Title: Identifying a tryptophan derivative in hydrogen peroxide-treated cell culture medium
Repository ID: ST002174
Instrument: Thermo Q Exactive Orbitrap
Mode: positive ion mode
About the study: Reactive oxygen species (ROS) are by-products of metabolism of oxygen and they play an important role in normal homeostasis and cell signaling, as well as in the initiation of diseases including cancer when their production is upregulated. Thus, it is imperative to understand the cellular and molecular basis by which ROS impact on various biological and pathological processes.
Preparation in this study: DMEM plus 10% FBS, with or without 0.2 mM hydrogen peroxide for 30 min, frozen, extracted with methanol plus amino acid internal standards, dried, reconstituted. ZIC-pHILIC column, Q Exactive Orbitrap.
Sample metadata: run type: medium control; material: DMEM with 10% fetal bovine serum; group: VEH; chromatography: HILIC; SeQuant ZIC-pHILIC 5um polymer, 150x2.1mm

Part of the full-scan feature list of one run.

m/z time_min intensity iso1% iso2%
265.1426 2.97 6.4e4 - -
281.1740 2.97 5.5e4 - -
214.1795 2.99 1.5e5 - -
276.1378 2.99 1.3e5 - -
193.1582 2.99 1.1e5 - -
314.1376 2.99 1.0e5 - -
287.2207 2.99 8.7e4 - -
272.1270 2.99 8.2e4 - -
257.0564 2.99 7.5e4 - -
302.1953 2.99 6.7e4 - -
466.3278 2.99 6.7e4 - -
247.1109 2.99 6.2e4 - -
480.3073 2.99 5.8e4 - -
140.1068 2.99 5.5e4 - -
203.1207 3.01 2.7e5 - -
255.1582 3.01 2.2e5 - -
272.1848 3.01 1.5e5 - -
274.0829 3.01 1.4e5 - -
269.0985 3.01 1.0e5 - -
360.9767 3.01 1.0e5 - -
274.1638 3.01 9.9e4 - -
200.2004 3.01 9.7e4 - -
434.3383 3.01 7.3e4 - -
272.2211 3.01 7.3e4 - -
274.2002 3.01 4.9e4 - -
207.1586 3.04 2.7e5 - -
224.1849 3.04 1.4e5 - -
432.2116 3.04 1.3e5 - -
272.1311 3.04 1.2e5 - -
372.2580 3.04 8.7e4 - -
251.1271 3.04 8.4e4 - -
224.1274 3.04 8.4e4 - -
113.0964 3.04 7.4e4 - -
183.1374 3.04 7.1e4 - -
283.1896 3.04 6.8e4 - -
342.2111 3.04 6.2e4 - -
254.2106 3.04 5.4e4 - -
209.1168 3.04 5.3e4 - -
118.0864 3.04 5.2e4 - -
202.1221 3.06 3.2e5 - -
298.1851 3.06 2.6e5 - -
311.2053 3.06 1.8e5 - -
95.0860 3.06 1.6e5 - -
398.2738 3.06 1.5e5 - -
200.1639 3.06 1.3e5 - -
218.1534 3.06 9.5e4 - -
181.1219 3.06 8.0e4 - -
736.5725 3.06 7.1e4 - -
225.2566 3.06 7.1e4 - -
206.1170 3.06 5.5e4 - -
223.1323 3.06 5.1e4 - -
289.2365 3.06 4.7e4 - -
258.1151 3.06 4.5e4 - -
88.0221 3.08 3.3e5 - -
351.1547 3.08 2.5e5 22 -
149.0594 3.08 2.0e5 - -
211.0959 3.08 1.3e5 - -
268.2108 3.08 1.2e5 - -
508.3750 3.08 1.2e5 - -
253.9786 3.08 9.7e4 - -
480.3436 3.08 9.2e4 - -
482.3228 3.08 8.4e4 - -
243.1584 3.08 7.3e4 - -
544.3376 3.08 7.1e4 - -
284.9599 3.08 5.8e4 - -
510.3544 3.08 5.5e4 - -
500.3518 3.08 5.5e4 - -
332.0842 3.08 5.3e4 - -
163.1326 3.11 2.5e5 - -
359.9867 3.11 1.8e5 - -
358.9787 3.11 1.8e5 - -
371.3251 3.11 1.7e5 - -
482.3591 3.11 1.7e5 - -
494.3227 3.11 1.4e5 - -
97.0652 3.11 1.1e5 - -
285.0933 3.11 8.7e4 - -
239.0299 3.11 8.4e4 - -
564.3575 3.11 8.3e4 - -
438.2967 3.11 8.2e4 - -
606.3687 3.11 7.9e4 - -
562.3422 3.11 7.2e4 - -
310.2576 3.11 6.9e4 - -
584.3551 3.11 6.4e4 - -
105.0339 3.11 6.2e4 - -
216.1376 3.11 6.1e4 - -
292.1745 3.11 5.9e4 - -
540.3288 3.11 5.8e4 - -
258.1691 3.11 5.5e4 - -
180.1591 3.11 5.4e4 - -
139.1116 3.11 5.1e4 - -
207.1374 3.11 5.1e4 - -
276.1796 3.11 5.0e4 - -
87.0446 3.11 4.2e4 - -
290.2678 3.11 4.2e4 - -
240.1797 3.13 3.3e5 - -
213.2148 3.13 3.2e5 - -
213.1019 3.13 3.1e5 12 -
216.1952 3.13 3.0e5 - -
314.2161 3.13 1.8e5 - -
196.1439 3.13 1.7e5 - -
211.1323 3.13 1.4e5 - -
187.1435 3.13 1.2e5 - -
169.0857 3.13 9.4e4 - -
254.1589 3.13 9.1e4 - -
278.1589 3.13 8.7e4 - -
290.1588 3.13 8.5e4 - -
324.2006 3.13 8.5e4 - -
237.1326 3.13 7.5e4 - -
241.1427 3.13 6.7e4 - -
99.0808 3.13 6.6e4 - -
437.3477 3.13 6.2e4 - -
193.1218 3.13 6.2e4 - -
225.1342 3.13 6.0e4 - -
342.2474 3.13 5.8e4 - -
222.0413 3.13 4.0e4 - -
171.1889 3.15 1.9e5 - -
123.0805 3.15 1.7e5 - -
520.3307 3.15 1.3e5 - -
246.1691 3.15 9.8e4 - -
227.1635 3.15 6.8e4 - -
307.1742 3.15 6.5e4 - -
260.1847 3.15 5.9e4 - -
169.1332 3.15 5.8e4 - -
204.1015 3.15 5.5e4 - -
272.7728 3.15 5.3e4 - -
230.2472 3.17 2.2e5 - -
220.1439 3.17 1.6e5 - -
360.0594 3.17 1.6e5 - -
214.1564 3.17 1.2e5 - -
234.1480 3.17 1.0e5 - -
155.1064 3.17 1.0e5 - -
369.3507 3.17 9.0e4 - -
237.1688 3.17 8.6e4 - -
325.2208 3.17 8.1e4 - -
257.2213 3.17 5.9e4 - -
186.1484 3.17 5.8e4 - -
303.1728 3.17 4.3e4 - -
307.1798 3.17 4.2e4 - -
253.1636 3.20 3.4e5 - -
340.2318 3.20 2.5e5 - -
251.9803 3.20 2.4e5 - -
172.1329 3.20 2.3e5 - -
476.3052 3.20 2.2e5 24 -
323.2053 3.20 1.7e5 - -
130.0321 3.20 1.6e5 - -
224.0192 3.20 1.4e5 - -
198.1847 3.20 1.2e5 - -
257.1056 3.20 1.0e5 - -
89.0714 3.20 1.0e5 - -
204.1377 3.20 9.3e4 - -
336.1186 3.20 8.7e4 - -
266.1716 3.20 8.0e4 - -
263.1479 3.20 7.9e4 - -
172.1462 3.20 7.6e4 - -
281.1949 3.20 6.7e4 - -
182.1172 3.20 6.7e4 - -
295.0559 3.20 6.4e4 - -
218.0807 3.20 4.9e4 - -
181.1584 3.20 4.9e4 - -
560.3268 3.20 4.4e4 - -
364.1895 3.20 4.0e4 - -
324.0824 3.22 3.5e5 13 -
294.1537 3.22 2.7e5 - -
282.0719 3.22 2.5e5 - -
218.1382 3.22 2.1e5 - -
180.1015 3.22 1.9e5 - -
179.1274 3.22 1.2e5 - -
192.1013 3.22 1.2e5 - -
277.1273 3.22 8.9e4 - -
144.1018 3.22 7.7e4 - -
253.0454 3.22 6.4e4 - -
203.0843 3.22 6.0e4 - -
176.0703 3.22 6.0e4 - -
556.3960 3.22 5.9e4 - -
115.0868 3.22 5.0e4 - -
158.0744 3.22 4.6e4 - -
310.1849 3.22 4.4e4 - -
294.1902 3.22 4.4e4 - -
293.1585 3.22 4.4e4 - -
187.1326 3.22 3.9e4 - -
247.1644 3.22 3.9e4 - -
190.1222 3.22 3.8e4 - -
155.1176 3.22 3.4e4 - -
226.1642 3.24 1.9e5 - -
227.1271 3.24 9.2e4 - -
286.1064 3.24 8.5e4 - -
207.1124 3.24 8.3e4 - -
169.1220 3.24 8.1e4 - -
217.1178 3.24 7.3e4 - -
228.1047 3.24 5.1e4 - -
165.1021 3.24 4.9e4 - -
233.1101 3.27 3.4e5 11 -
240.2313 3.27 9.0e4 - -
371.2530 3.27 6.4e4 - -
123.1169 3.27 5.5e4 - -
217.1541 3.27 5.1e4 - -
251.0695 3.27 4.2e4 - -
371.2265 3.27 4.1e4 - -
237.0141 3.27 3.0e4 - -
117.0912 3.29 1.7e5 - -
